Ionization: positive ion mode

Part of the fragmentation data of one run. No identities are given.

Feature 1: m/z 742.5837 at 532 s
(262.253 | 100)
(724.574 | 74)
(562.519 | 68)
(725.572 | 40)
(299.060 | 26)
(263.255 | 26)
(563.521 | 23)
(280.259 | 20)
(281.055 | 16)
(545.499 | 16)
(300.066 | 14)
(546.512 | 13)
(544.510 | 12)
(726.562 | 12)
(250.252 | 12)
(321.295 | 12)
(429.085 | 12)
(293.223 | 11)
(740.559 | 11)
(739.512 | 10)
(127.046 | 9)
(245.232 | 9)

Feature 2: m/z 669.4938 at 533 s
(669.491 | 100)
(667.506 | 5)
(666.208 | 4)
(665.964 | 4)
(469.314 | 3)
(123.117 | 3)
(666.504 | 3)
(328.223 | 2)
(194.121 | 2)
(636.570 | 2)
(659.452 | 2)
(662.805 | 2)
(663.461 | 2)
(369.291 | 2)
(107.072 | 2)
(81.030 | 2)
(459.327 | 2)
(621.427 | 2)
(117.053 | 2)
(147.116 | 2)
(335.266 | 2)
(401.264 | 2)

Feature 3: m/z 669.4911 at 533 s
(669.492 | 100)
(667.498 | 5)
(666.432 | 3)
(666.198 | 3)
(667.432 | 3)
(452.729 | 2)
(666.508 | 2)
(474.820 | 2)
(648.571 | 2)
(411.322 | 2)
(175.144 | 1)
(264.273 | 1)
(649.637 | 1)
(227.201 | 1)
(234.837 | 1)
(667.325 | 1)
(187.148 | 1)
(117.088 | 1)
(217.092 | 1)
(323.093 | 1)
(385.225 | 1)
(623.001 | 1)

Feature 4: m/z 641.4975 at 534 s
(639.093 | 100)
(641.497 | 62)
(639.427 | 37)
(638.756 | 28)
(639.505 | 20)
(282.275 | 13)
(383.221 | 13)
(311.300 | 12)
(133.086 | 11)
(148.936 | 11)
(639.757 | 11)
(111.119 | 9)
(396.362 | 9)
(631.464 | 9)
(171.114 | 9)
(586.424 | 9)
(177.125 | 9)
(195.801 | 9)
(227.094 | 8)
(638.362 | 8)
(159.119 | 8)
(257.224 | 8)

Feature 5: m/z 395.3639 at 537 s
(395.369 | 100)
(113.070 | 26)
(241.188 | 21)
(95.086 | 20)
(173.128 | 20)
(85.102 | 18)
(97.104 | 14)
(145.106 | 12)
(157.113 | 11)
(121.099 | 10)
(199.144 | 10)
(109.103 | 10)
(137.056 | 10)
(201.158 | 10)
(194.054 | 10)
(255.210 | 9)
(293.184 | 9)
(149.135 | 9)
(160.121 | 9)
(247.238 | 9)
(213.169 | 9)
(233.117 | 9)

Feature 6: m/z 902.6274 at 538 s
(902.620 | 100)
(900.147 | 18)
(899.623 | 16)
(900.641 | 15)
(899.711 | 11)
(166.128 | 9)
(898.692 | 9)
(277.146 | 9)
(153.052 | 8)
(157.095 | 8)
(245.128 | 8)
(149.136 | 7)
(100.079 | 7)
(108.086 | 7)
(255.203 | 7)
(649.409 | 7)
(821.059 | 7)
(228.905 | 7)
(304.108 | 7)
(177.110 | 7)
(405.321 | 7)
(409.222 | 7)

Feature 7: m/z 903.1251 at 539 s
(903.120 | 100)
(899.654 | 23)
(901.617 | 22)
(224.166 | 14)
(504.103 | 14)
(901.125 | 11)
(229.159 | 10)
(900.146 | 10)
(391.297 | 8)
(108.082 | 8)
(246.048 | 8)
(276.206 | 8)
(643.551 | 8)
(633.436 | 8)
(330.984 | 7)
(564.541 | 7)
(174.077 | 7)
(441.259 | 6)
(587.394 | 6)
(828.596 | 6)
(899.565 | 6)
(255.128 | 6)

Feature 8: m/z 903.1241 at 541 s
(903.126 | 100)
(899.652 | 16)
(900.146 | 14)
(862.608 | 12)
(283.264 | 12)
(291.226 | 10)
(279.152 | 9)
(621.439 | 9)
(793.570 | 9)
(837.936 | 9)
(851.055 | 9)
(117.090 | 8)
(891.959 | 8)
(215.175 | 8)
(708.794 | 8)
(151.091 | 8)
(584.435 | 8)
(681.416 | 8)
(175.139 | 7)
(313.209 | 7)
(403.278 | 7)
(446.338 | 7)

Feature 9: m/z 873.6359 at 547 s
(873.626 | 100)
(871.643 | 21)
(787.031 | 11)
(360.275 | 9)
(871.600 | 8)
(554.367 | 7)
(560.601 | 7)
(853.564 | 7)
(293.702 | 7)
(244.168 | 7)
(417.222 | 7)
(724.932 | 6)
(283.261 | 6)
(426.221 | 6)
(117.099 | 6)
(187.033 | 6)
(455.186 | 6)
(486.696 | 6)
(583.387 | 6)
(645.423 | 6)
(237.179 | 5)
(265.135 | 5)

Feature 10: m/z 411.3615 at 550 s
(411.365 | 100)
(409.187 | 18)
(409.342 | 11)
(201.096 | 10)
(135.118 | 9)
(351.245 | 7)
(83.084 | 7)
(171.115 | 7)
(349.016 | 7)
(203.180 | 7)
(149.051 | 6)
(159.110 | 6)
(123.120 | 6)
(134.102 | 6)
(181.083 | 6)
(298.011 | 6)
(351.177 | 6)
(369.181 | 6)
(157.106 | 5)
(211.141 | 5)
(225.139 | 5)
(288.894 | 5)

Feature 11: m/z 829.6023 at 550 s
(829.607 | 100)
(825.644 | 13)
(827.646 | 11)
(826.550 | 9)
(826.677 | 8)
(228.184 | 7)
(255.236 | 6)
(490.412 | 6)
(481.272 | 6)
(81.035 | 6)
(458.310 | 6)
(770.525 | 5)
(283.265 | 5)
(125.103 | 5)
(324.034 | 5)
(697.990 | 5)
(279.181 | 5)
(149.133 | 5)
(166.126 | 5)
(259.909 | 5)
(825.536 | 5)
(117.960 | 4)

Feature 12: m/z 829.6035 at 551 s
(829.603 | 100)
(826.662 | 14)
(227.203 | 12)
(827.604 | 11)
(825.558 | 11)
(749.167 | 11)
(190.898 | 10)
(752.981 | 10)
(771.541 | 9)
(650.563 | 9)
(395.293 | 9)
(771.190 | 9)
(284.262 | 8)
(341.202 | 8)
(115.074 | 8)
(572.789 | 8)
(408.207 | 8)
(87.048 | 7)
(167.069 | 7)
(561.406 | 7)
(811.326 | 7)
(117.091 | 7)

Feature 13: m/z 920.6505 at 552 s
(916.624 | 100)
(917.127 | 93)
(563.381 | 68)
(917.628 | 61)
(157.104 | 51)
(349.261 | 50)
(303.057 | 45)
(621.421 | 43)
(737.505 | 41)
(117.091 | 40)
(917.700 | 39)
(215.141 | 38)
(447.285 | 38)
(331.182 | 35)
(332.251 | 35)
(917.821 | 33)
(706.558 | 32)
(738.498 | 32)
(561.360 | 31)
(916.682 | 31)
(273.190 | 30)
(314.210 | 30)

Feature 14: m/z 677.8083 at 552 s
(674.494 | 100)
(674.990 | 54)
(675.504 | 26)
(676.005 | 17)
(215.154 | 11)
(317.898 | 11)
(505.319 | 10)
(280.259 | 9)
(240.222 | 9)
(405.268 | 9)
(101.095 | 9)
(114.050 | 9)
(252.131 | 9)
(339.229 | 9)
(551.047 | 9)
(266.176 | 8)
(674.402 | 8)
(433.280 | 8)
(203.184 | 8)
(494.975 | 7)
(615.022 | 7)
(675.730 | 7)

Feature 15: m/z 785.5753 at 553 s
(785.578 | 100)
(233.175 | 12)
(115.073 | 11)
(782.302 | 9)
(782.551 | 9)
(784.071 | 8)
(335.254 | 7)
(726.156 | 7)
(385.294 | 7)
(783.532 | 7)
(784.016 | 7)
(279.200 | 7)
(783.598 | 7)
(783.072 | 6)
(557.372 | 6)
(621.436 | 6)
(157.111 | 6)
(204.153 | 6)
(551.330 | 6)
(259.848 | 6)
(274.186 | 6)
(337.208 | 6)

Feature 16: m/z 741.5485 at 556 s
(741.546 | 100)
(737.633 | 15)
(739.514 | 13)
(739.562 | 13)
(208.134 | 11)
(739.465 | 11)
(108.083 | 10)
(373.917 | 10)
(486.276 | 9)
(487.345 | 9)
(574.953 | 9)
(125.133 | 9)
(179.060 | 9)
(738.005 | 9)
(721.507 | 9)
(739.053 | 9)
(321.164 | 9)
(487.295 | 9)
(546.360 | 9)
(117.079 | 8)
(199.133 | 8)
(660.958 | 8)

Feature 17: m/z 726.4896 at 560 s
(726.484 | 100)
(723.480 | 55)
(313.194 | 49)
(724.480 | 37)
(239.041 | 31)
(166.131 | 27)
(723.573 | 27)
(118.093 | 26)
(283.279 | 26)
(528.362 | 26)
(233.067 | 25)
(308.843 | 25)
(311.321 | 24)
(416.313 | 24)
(124.114 | 22)
(202.039 | 22)
(564.412 | 22)
(195.802 | 21)
(401.284 | 20)
(723.682 | 20)
(651.442 | 20)
(123.077 | 19)

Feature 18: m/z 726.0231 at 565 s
(723.496 | 100)
(469.296 | 54)
(453.790 | 42)
(553.494 | 42)
(723.552 | 41)
(623.370 | 39)
(283.273 | 35)
(190.903 | 33)
(531.384 | 33)
(121.063 | 32)
(685.432 | 32)
(108.087 | 31)
(722.643 | 31)
(490.344 | 30)
(471.293 | 28)
(250.248 | 27)
(325.269 | 27)
(326.866 | 27)
(328.765 | 27)
(447.283 | 27)
(638.371 | 27)
(723.288 | 27)

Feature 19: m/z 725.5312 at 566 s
(725.530 | 100)
(723.473 | 28)
(723.596 | 23)
(723.541 | 22)
(723.049 | 20)
(215.144 | 16)
(607.393 | 15)
(400.286 | 15)
(685.439 | 15)
(233.173 | 14)
(283.267 | 11)
(346.238 | 11)
(101.075 | 11)
(679.973 | 10)
(722.608 | 10)
(227.236 | 10)
(179.104 | 9)
(224.087 | 9)
(378.314 | 9)
(723.693 | 9)
(243.155 | 9)
(723.857 | 9)

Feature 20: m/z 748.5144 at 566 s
(748.510 | 100)
(745.498 | 32)
(746.055 | 20)
(283.264 | 18)
(746.179 | 18)
(117.089 | 18)
(99.079 | 17)
(745.562 | 17)
(746.542 | 13)
(745.867 | 13)
(395.770 | 12)
(108.085 | 12)
(690.007 | 12)
(745.837 | 12)
(341.297 | 12)
(165.105 | 11)
(745.613 | 11)
(113.133 | 11)
(122.104 | 11)
(81.029 | 10)
(664.522 | 10)
(697.465 | 10)

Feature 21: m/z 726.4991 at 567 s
(726.505 | 100)
(283.260 | 25)
(99.118 | 18)
(723.443 | 16)
(151.108 | 15)
(249.076 | 14)
(277.839 | 14)
(284.271 | 13)
(689.472 | 13)
(193.088 | 13)
(723.529 | 13)
(366.228 | 13)
(123.051 | 12)
(293.112 | 11)
(648.435 | 11)
(363.193 | 11)
(693.993 | 11)
(354.207 | 11)
(390.170 | 11)
(723.996 | 11)
(598.339 | 10)
(585.554 | 10)

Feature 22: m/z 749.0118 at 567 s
(749.015 | 100)
(746.167 | 38)
(745.500 | 30)
(746.533 | 29)
(283.265 | 29)
(275.154 | 15)
(745.830 | 14)
(411.980 | 12)
(224.116 | 11)
(746.067 | 11)
(217.110 | 11)
(234.833 | 10)
(712.924 | 10)
(336.182 | 10)
(433.220 | 10)
(99.076 | 10)
(284.264 | 10)
(347.215 | 9)
(747.437 | 9)
(559.361 | 9)
(157.087 | 8)
(356.934 | 8)

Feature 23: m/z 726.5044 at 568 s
(726.503 | 100)
(283.263 | 14)
(724.492 | 11)
(685.435 | 10)
(192.076 | 8)
(175.134 | 7)
(332.199 | 7)
(248.165 | 6)
(681.875 | 6)
(723.480 | 6)
(495.276 | 6)
(214.155 | 6)
(697.142 | 6)
(137.103 | 6)
(145.095 | 6)
(190.140 | 6)
(443.336 | 6)
(101.094 | 6)
(323.230 | 6)
(146.979 | 5)
(284.263 | 5)
(395.255 | 5)

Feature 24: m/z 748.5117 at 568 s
(748.512 | 100)
(745.510 | 33)
(745.839 | 28)
(746.505 | 26)
(283.259 | 17)
(746.044 | 12)
(273.211 | 12)
(745.553 | 11)
(745.602 | 10)
(745.174 | 10)
(295.252 | 9)
(327.149 | 9)
(415.231 | 9)
(746.192 | 9)
(461.226 | 8)
(702.601 | 8)
(466.302 | 7)
(224.171 | 7)
(227.243 | 7)
(161.140 | 6)
(453.213 | 6)
(714.685 | 6)

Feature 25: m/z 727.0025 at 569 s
(727.005 | 100)
(724.539 | 71)
(725.023 | 48)
(723.484 | 41)
(283.262 | 36)
(284.257 | 32)
(725.406 | 31)
(161.112 | 30)
(175.133 | 29)
(99.081 | 29)
(487.367 | 28)
(649.933 | 28)
(385.180 | 27)
(685.425 | 27)
(686.431 | 27)
(723.298 | 26)
(723.724 | 26)
(119.082 | 25)
(166.127 | 25)
(642.945 | 25)
(177.114 | 24)
(389.247 | 24)

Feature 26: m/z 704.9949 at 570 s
(703.455 | 100)
(702.519 | 78)
(702.017 | 77)
(702.575 | 57)
(419.190 | 51)
(335.187 | 49)
(702.476 | 49)
(233.174 | 47)
(177.114 | 45)
(192.106 | 45)
(271.155 | 45)
(283.263 | 41)
(673.976 | 41)
(227.246 | 39)
(347.021 | 39)
(682.116 | 39)
(357.170 | 36)
(427.302 | 36)
(550.358 | 36)
(647.448 | 36)
(243.064 | 35)
(363.915 | 35)

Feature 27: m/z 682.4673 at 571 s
(682.463 | 100)
(401.228 | 11)
(679.462 | 11)
(680.571 | 10)
(283.267 | 10)
(680.507 | 8)
(385.286 | 8)
(289.198 | 7)
(195.148 | 7)
(665.743 | 7)
(399.263 | 6)
(424.365 | 6)
(363.911 | 6)
(488.362 | 6)
(680.703 | 6)
(173.129 | 6)
(117.087 | 5)
(666.459 | 5)
(133.075 | 5)
(217.157 | 5)
(667.510 | 5)
(496.337 | 5)

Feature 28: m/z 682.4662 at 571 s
(682.471 | 100)
(283.262 | 22)
(679.455 | 19)
(679.973 | 12)
(680.482 | 11)
(420.040 | 10)
(680.951 | 8)
(198.089 | 8)
(666.179 | 7)
(275.183 | 7)
(186.127 | 7)
(211.086 | 7)
(351.223 | 7)
(385.223 | 7)
(492.990 | 7)
(133.086 | 6)
(138.051 | 6)
(244.165 | 6)
(331.216 | 6)
(402.242 | 6)
(679.580 | 6)
(101.056 | 6)

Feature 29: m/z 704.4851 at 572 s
(704.492 | 100)
(283.264 | 20)
(700.994 | 11)
(702.499 | 10)
(284.254 | 8)
(539.842 | 8)
(701.241 | 7)
(207.051 | 7)
(195.040 | 7)
(261.151 | 7)
(215.144 | 7)
(233.241 | 6)
(487.348 | 6)
(700.521 | 6)
(702.339 | 6)
(137.056 | 6)
(137.105 | 6)
(172.060 | 6)
(181.088 | 6)
(502.038 | 6)
(536.884 | 6)
(161.114 | 6)

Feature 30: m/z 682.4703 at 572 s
(682.468 | 100)
(680.496 | 32)
(680.002 | 18)
(137.103 | 16)
(283.271 | 12)
(671.483 | 10)
(163.108 | 9)
(175.122 | 8)
(664.497 | 8)
(679.565 | 8)
(267.847 | 8)
(540.207 | 8)
(401.307 | 7)
(215.145 | 7)
(543.420 | 7)
(390.322 | 6)
(626.365 | 6)
(97.075 | 6)
(184.109 | 6)
(400.254 | 6)
(631.640 | 6)
(676.334 | 6)

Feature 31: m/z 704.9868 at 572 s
(704.991 | 100)
(701.483 | 31)
(387.228 | 28)
(283.260 | 27)
(117.093 | 22)
(175.139 | 16)
(348.195 | 15)
(195.805 | 14)
(279.210 | 14)
(328.227 | 14)
(702.010 | 14)
(702.140 | 13)
(276.161 | 12)
(701.781 | 12)
(702.536 | 12)
(108.084 | 11)
(419.296 | 11)
(493.331 | 11)
(592.451 | 11)
(621.437 | 11)
(660.940 | 11)
(99.113 | 11)

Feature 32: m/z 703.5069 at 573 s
(117.093 | 100)
(701.481 | 65)
(175.133 | 57)
(692.003 | 53)
(221.153 | 50)
(238.891 | 47)
(302.204 | 43)
(675.275 | 43)
(199.128 | 41)
(323.031 | 40)
(561.375 | 40)
(701.137 | 40)
(273.698 | 38)
(284.264 | 38)
(407.929 | 38)
(643.971 | 38)
(674.319 | 38)
(195.804 | 37)
(673.350 | 37)
(682.804 | 37)
(366.261 | 35)
(436.924 | 35)

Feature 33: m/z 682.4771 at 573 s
(682.472 | 100)
(283.263 | 16)
(680.477 | 14)
(680.004 | 10)
(679.502 | 9)
(679.444 | 8)
(242.259 | 7)
(612.432 | 7)
(680.965 | 6)
(137.103 | 6)
(215.154 | 6)
(291.222 | 5)
(435.369 | 5)
(458.808 | 5)
(89.059 | 5)
(157.096 | 5)
(247.029 | 5)
(331.735 | 5)
(437.314 | 5)
(680.179 | 4)
(680.316 | 4)
(680.562 | 4)

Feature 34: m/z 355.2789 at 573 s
(355.281 | 100)
(353.347 | 22)
(256.211 | 9)
(311.131 | 8)
(284.832 | 6)
(156.958 | 5)
(165.086 | 5)
(258.098 | 5)
(309.166 | 5)
(170.095 | 5)
(239.191 | 5)
(316.088 | 5)
(155.068 | 5)
(280.920 | 4)
(314.082 | 4)
(263.124 | 4)
(353.203 | 4)

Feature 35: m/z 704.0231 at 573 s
(704.017 | 100)
(702.454 | 59)
(702.500 | 54)
(228.160 | 43)
(117.095 | 36)
(316.114 | 33)
(317.167 | 32)
(252.928 | 31)
(701.486 | 30)
(293.215 | 29)
(134.075 | 28)
(691.417 | 25)
(178.994 | 24)
(209.075 | 24)
(564.396 | 24)
(253.186 | 23)
(285.277 | 23)
(559.582 | 22)
(128.151 | 22)
(175.139 | 21)
(368.128 | 21)
(542.990 | 21)

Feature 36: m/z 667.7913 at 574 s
(667.787 | 100)
(283.254 | 19)
(389.264 | 12)
(666.199 | 10)
(117.102 | 8)
(665.430 | 7)
(175.136 | 7)
(438.824 | 7)
(453.687 | 7)
(186.121 | 6)
(312.749 | 6)
(77.971 | 6)
(191.185 | 6)
(648.683 | 6)
(313.203 | 6)
(327.087 | 6)
(286.113 | 5)
(491.336 | 5)
(175.091 | 5)
(648.450 | 5)
(81.032 | 5)
(83.083 | 5)

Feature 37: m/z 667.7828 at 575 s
(667.790 | 100)
(666.203 | 37)
(665.447 | 27)
(665.550 | 18)
(664.471 | 15)
(244.161 | 13)
(157.121 | 13)
(215.144 | 12)
(191.105 | 11)
(195.101 | 10)
(391.774 | 10)
(137.102 | 10)
(608.393 | 10)
(660.620 | 10)
(427.300 | 9)
(496.283 | 9)
(609.390 | 9)
(648.614 | 9)
(331.222 | 9)
(467.302 | 9)
(601.754 | 9)
(658.963 | 9)

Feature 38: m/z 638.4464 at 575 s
(638.446 | 100)
(401.289 | 35)
(283.264 | 33)
(636.431 | 23)
(111.002 | 18)
(285.269 | 17)
(636.531 | 17)
(308.318 | 15)
(378.353 | 15)
(411.371 | 15)
(636.387 | 15)
(635.417 | 14)
(636.351 | 14)
(133.087 | 14)
(295.114 | 14)
(524.328 | 14)
(397.199 | 13)
(283.227 | 12)
(401.756 | 12)
(526.371 | 12)
(123.083 | 11)
(403.288 | 11)

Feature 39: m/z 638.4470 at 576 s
(638.452 | 100)
(636.472 | 21)
(635.452 | 14)
(391.287 | 12)
(247.824 | 10)
(124.086 | 10)
(245.103 | 10)
(600.438 | 9)
(418.347 | 9)
(541.329 | 8)
(470.381 | 8)
(361.169 | 7)
(517.375 | 7)
(233.188 | 7)
(499.533 | 7)
(132.987 | 7)
(194.089 | 7)
(327.135 | 6)
(101.090 | 6)
(579.283 | 6)
(283.282 | 6)
(412.826 | 5)

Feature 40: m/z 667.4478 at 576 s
(667.455 | 100)
(665.430 | 18)
(665.552 | 15)
(117.091 | 10)
(286.877 | 10)
(175.127 | 9)
(553.338 | 9)
(664.932 | 9)
(664.463 | 9)
(345.237 | 7)
(525.371 | 7)
(433.267 | 7)
(227.809 | 7)
(329.878 | 7)
(541.613 | 7)
(390.260 | 6)
(662.589 | 6)
(101.097 | 6)
(325.160 | 6)
(665.808 | 6)
(497.340 | 6)
(349.362 | 6)

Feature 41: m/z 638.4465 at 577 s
(638.445 | 100)
(283.260 | 29)
(130.097 | 12)
(636.470 | 11)
(635.967 | 10)
(165.051 | 7)
(293.088 | 6)
(221.134 | 6)
(345.200 | 6)
(620.592 | 6)
(415.381 | 6)
(196.067 | 6)
(635.416 | 5)
(117.089 | 5)
(212.098 | 5)
(597.393 | 5)
(139.108 | 5)
(185.037 | 5)
(215.136 | 5)
(296.141 | 5)
(598.322 | 5)
(634.929 | 5)

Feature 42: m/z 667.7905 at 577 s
(667.789 | 100)
(665.436 | 19)
(418.353 | 17)
(545.367 | 14)
(665.956 | 13)
(665.568 | 13)
(195.806 | 11)
(206.147 | 10)
(133.106 | 10)
(248.169 | 10)
(263.825 | 10)
(574.383 | 10)
(391.280 | 9)
(621.492 | 9)
(641.944 | 9)
(108.088 | 9)
(660.217 | 9)
(305.224 | 9)
(159.136 | 8)
(647.436 | 8)
(305.874 | 8)
(308.288 | 8)

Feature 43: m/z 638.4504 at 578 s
(638.446 | 100)
(635.526 | 9)
(635.978 | 9)
(635.429 | 6)
(636.434 | 6)
(303.892 | 5)
(111.117 | 5)
(123.042 | 5)
(79.054 | 5)
(279.234 | 5)
(623.606 | 5)
(251.117 | 4)
(331.209 | 4)
(165.050 | 4)
(319.195 | 4)
(350.218 | 4)
(495.665 | 4)
(85.100 | 4)
(216.860 | 4)
(235.201 | 4)
(461.334 | 4)
(621.271 | 4)

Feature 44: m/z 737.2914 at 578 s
(569.379 | 100)
(570.386 | 56)
(571.393 | 14)
(457.263 | 13)
(735.569 | 12)
(571.368 | 12)
(734.144 | 11)
(115.119 | 11)
(263.190 | 11)
(735.499 | 10)
(195.138 | 10)
(331.239 | 10)
(500.390 | 10)
(682.798 | 10)
(704.797 | 9)
(473.784 | 9)
(247.827 | 9)
(495.405 | 8)
(322.737 | 8)
(493.393 | 8)
(734.509 | 8)
(302.720 | 8)

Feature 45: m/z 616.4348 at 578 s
(540.004 | 100)
(616.429 | 92)
(289.942 | 48)
(246.920 | 45)
(247.931 | 44)
(475.991 | 43)
(210.919 | 42)
(393.972 | 39)
(245.934 | 36)
(329.959 | 33)
(227.925 | 32)
(288.932 | 31)
(477.991 | 31)
(229.922 | 30)
(269.936 | 30)
(455.985 | 29)
(243.938 | 26)
(558.011 | 25)
(287.948 | 25)
(309.954 | 25)
(415.970 | 25)
(290.923 | 24)

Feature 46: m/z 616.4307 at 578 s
(616.430 | 100)
(393.969 | 90)
(540.012 | 80)
(413.977 | 68)
(558.020 | 47)
(331.951 | 47)
(229.919 | 46)
(247.931 | 37)
(245.934 | 37)
(475.989 | 35)
(455.985 | 33)
(477.985 | 33)
(351.957 | 28)
(269.939 | 27)
(290.931 | 27)
(353.960 | 26)
(285.951 | 26)
(283.259 | 26)
(373.964 | 24)
(411.973 | 24)
(225.928 | 24)
(265.946 | 24)

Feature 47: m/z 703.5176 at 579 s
(703.516 | 100)
(701.803 | 34)
(117.089 | 17)
(701.461 | 16)
(190.904 | 15)
(166.130 | 12)
(701.554 | 11)
(447.286 | 10)
(683.469 | 10)
(396.745 | 8)
(206.144 | 8)
(505.329 | 8)
(701.143 | 7)
(701.629 | 7)
(433.267 | 7)
(512.938 | 7)
(679.446 | 7)
(99.090 | 6)
(255.161 | 6)
(333.205 | 6)
(448.298 | 6)
(622.451 | 6)

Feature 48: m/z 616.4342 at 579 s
(540.007 | 100)
(616.437 | 82)
(393.973 | 49)
(413.975 | 40)
(475.990 | 37)
(331.958 | 34)
(287.947 | 31)
(477.987 | 31)
(245.932 | 30)
(269.934 | 29)
(227.926 | 28)
(351.961 | 27)
(290.927 | 26)
(558.015 | 25)
(288.933 | 24)
(289.953 | 23)
(274.928 | 22)
(248.916 | 20)
(455.989 | 19)
(167.936 | 18)
(329.965 | 18)
(311.943 | 18)

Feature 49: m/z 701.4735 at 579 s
(701.470 | 100)
(230.161 | 60)
(698.499 | 48)
(219.155 | 40)
(524.351 | 38)
(462.411 | 34)
(195.803 | 33)
(530.941 | 33)
(310.327 | 32)
(408.254 | 32)
(273.198 | 31)
(302.208 | 31)
(81.032 | 30)
(175.131 | 30)
(495.408 | 30)
(101.097 | 29)
(660.790 | 28)
(698.990 | 28)
(192.072 | 27)
(391.252 | 27)
(513.602 | 27)
(687.261 | 27)

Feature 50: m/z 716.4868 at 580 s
(716.481 | 100)
(416.315 | 14)
(214.119 | 14)
(701.582 | 12)
(567.049 | 11)
(473.391 | 11)
(175.133 | 10)
(468.338 | 10)
(713.608 | 10)
(233.177 | 10)
(713.483 | 10)
(599.420 | 9)
(346.710 | 9)
(522.247 | 9)
(549.373 | 9)
(670.439 | 9)
(294.985 | 8)
(670.990 | 8)
(189.157 | 8)
(223.090 | 8)
(344.213 | 8)
(409.268 | 8)

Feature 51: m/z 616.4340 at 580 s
(616.437 | 100)
(540.005 | 75)
(227.923 | 52)
(269.933 | 45)
(475.990 | 45)
(289.944 | 42)
(245.937 | 39)
(331.952 | 37)
(413.975 | 35)
(228.912 | 34)
(229.920 | 31)
(558.025 | 29)
(393.965 | 27)
(247.931 | 25)
(285.951 | 25)
(477.984 | 25)
(288.932 | 24)
(287.944 | 22)
(212.915 | 19)
(267.940 | 18)
(309.947 | 18)
(613.967 | 16)

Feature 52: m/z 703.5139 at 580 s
(703.518 | 100)
(701.473 | 61)
(701.810 | 55)
(81.030 | 15)
(137.102 | 15)
(700.953 | 12)
(438.283 | 12)
(663.429 | 10)
(677.431 | 9)
(364.284 | 9)
(701.054 | 9)
(175.129 | 9)
(688.549 | 8)
(248.167 | 8)
(484.318 | 8)
(244.167 | 8)
(564.380 | 8)
(349.213 | 7)
(373.226 | 7)
(701.557 | 7)
(271.258 | 7)
(371.152 | 7)

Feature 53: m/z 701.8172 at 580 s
(99.081 | 100)
(113.132 | 94)
(685.186 | 91)
(351.180 | 81)
(439.764 | 77)
(699.518 | 72)
(138.063 | 68)
(670.567 | 68)
(227.133 | 66)
(695.029 | 66)
(286.853 | 64)
(339.893 | 64)
(503.327 | 64)
(450.312 | 62)
(221.113 | 60)
(235.148 | 60)
(604.457 | 60)
(526.244 | 57)
(103.071 | 55)
(355.262 | 53)
(576.391 | 53)
(321.190 | 51)

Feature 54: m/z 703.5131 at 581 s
(703.512 | 100)
(701.808 | 62)
(701.476 | 60)
(117.089 | 13)
(166.128 | 9)
(700.800 | 9)
(137.103 | 8)
(701.407 | 7)
(233.173 | 6)
(209.076 | 6)
(157.121 | 6)
(700.033 | 6)
(203.052 | 6)
(206.140 | 6)
(701.123 | 5)
(195.151 | 5)
(291.217 | 5)
(616.438 | 5)
(482.319 | 5)
(248.144 | 5)
(321.210 | 5)
(460.313 | 5)

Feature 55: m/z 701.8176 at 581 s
(701.812 | 100)
(699.478 | 32)
(699.551 | 31)
(641.798 | 23)
(698.654 | 23)
(593.369 | 22)
(295.157 | 20)
(196.097 | 20)
(263.179 | 20)
(351.171 | 20)
(699.404 | 20)
(255.268 | 19)
(365.242 | 19)
(547.355 | 19)
(585.545 | 17)
(117.090 | 17)
(576.892 | 17)
(226.080 | 16)
(294.108 | 16)
(329.186 | 16)
(137.057 | 15)
(277.724 | 15)

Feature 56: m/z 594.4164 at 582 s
(594.421 | 100)
(591.375 | 23)
(591.947 | 20)
(310.316 | 19)
(369.144 | 17)
(283.265 | 15)
(591.350 | 15)
(591.671 | 14)
(373.212 | 14)
(353.011 | 13)
(313.202 | 12)
(591.534 | 12)
(81.037 | 11)
(313.282 | 11)
(359.122 | 10)
(123.042 | 10)
(153.057 | 10)
(533.232 | 10)
(529.099 | 9)
(101.072 | 9)
(195.099 | 9)
(299.060 | 9)

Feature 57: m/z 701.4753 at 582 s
(339.900 | 100)
(616.387 | 95)
(439.223 | 93)
(650.322 | 93)
(698.588 | 93)
(203.093 | 77)
(699.572 | 72)
(79.064 | 67)
(325.157 | 67)
(409.253 | 67)
(698.956 | 67)
(699.457 | 67)
(699.395 | 65)
(96.066 | 61)
(137.069 | 61)
(699.111 | 61)
(159.136 | 58)
(194.112 | 58)
(679.450 | 58)
(167.997 | 56)
(168.961 | 56)
(646.412 | 56)

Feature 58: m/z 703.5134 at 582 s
(703.518 | 100)
(701.815 | 46)
(701.490 | 36)
(701.050 | 6)
(126.130 | 6)
(467.309 | 6)
(447.281 | 6)
(663.691 | 6)
(439.209 | 5)
(165.116 | 5)
(186.132 | 5)
(699.589 | 5)
(438.792 | 5)
(666.201 | 5)
(87.042 | 5)
(243.159 | 5)
(700.576 | 5)
(219.058 | 5)
(398.264 | 5)
(624.818 | 5)
(455.466 | 4)
(282.109 | 4)

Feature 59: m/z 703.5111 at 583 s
(703.516 | 100)
(701.815 | 65)
(701.475 | 38)
(137.114 | 4)
(351.825 | 4)
(701.369 | 4)
(402.261 | 4)
(454.976 | 4)
(233.176 | 4)
(481.803 | 3)
(697.580 | 3)
(173.068 | 3)
(320.898 | 3)
(179.118 | 3)
(215.145 | 3)
(699.836 | 3)
(701.137 | 3)
(341.207 | 3)
(509.216 | 3)
(533.181 | 3)
(661.778 | 3)
(700.171 | 3)

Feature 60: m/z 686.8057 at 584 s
(686.806 | 100)
(683.589 | 22)
(684.581 | 19)
(683.547 | 18)
(684.449 | 13)
(101.095 | 13)
(219.095 | 13)
(267.172 | 12)
(598.398 | 12)
(681.604 | 12)
(166.126 | 11)
(113.967 | 11)
(684.214 | 11)
(99.067 | 11)
(346.998 | 10)
(157.097 | 10)
(458.054 | 10)
(677.245 | 10)
(255.991 | 9)
(331.955 | 9)
(433.318 | 9)
(585.569 | 9)

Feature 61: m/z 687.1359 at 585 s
(687.136 | 100)
(685.445 | 32)
(684.547 | 23)
(685.564 | 22)
(233.174 | 21)
(683.534 | 19)
(676.601 | 16)
(563.353 | 13)
(108.091 | 13)
(683.984 | 12)
(215.146 | 12)
(537.360 | 11)
(157.104 | 11)
(598.324 | 11)
(87.042 | 10)
(252.150 | 10)
(351.234 | 10)
(185.107 | 9)
(186.124 | 9)
(403.320 | 9)
(397.368 | 9)
(332.208 | 9)

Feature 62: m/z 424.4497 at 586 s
(424.454 | 100)
(172.165 | 12)
(369.309 | 9)
(249.123 | 8)
(130.096 | 7)
(152.049 | 7)
(278.152 | 6)
(301.153 | 6)
(286.876 | 5)
(383.924 | 5)
(121.094 | 5)
(379.224 | 5)
(151.072 | 5)
(159.101 | 5)
(295.153 | 5)
(297.138 | 5)
(251.117 | 5)
(354.824 | 5)
(391.132 | 5)
(397.038 | 5)
(253.096 | 4)
(305.134 | 4)

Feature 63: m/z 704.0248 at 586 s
(701.477 | 100)
(702.149 | 73)
(701.813 | 59)
(702.475 | 40)
(701.540 | 25)
(190.894 | 10)
(702.198 | 9)
(183.211 | 9)
(440.224 | 9)
(700.522 | 9)
(136.910 | 8)
(612.404 | 8)
(700.618 | 8)
(701.032 | 8)
(433.241 | 8)
(700.081 | 8)
(702.522 | 8)
(267.162 | 7)
(397.947 | 7)
(263.904 | 7)
(364.235 | 7)
(507.381 | 7)
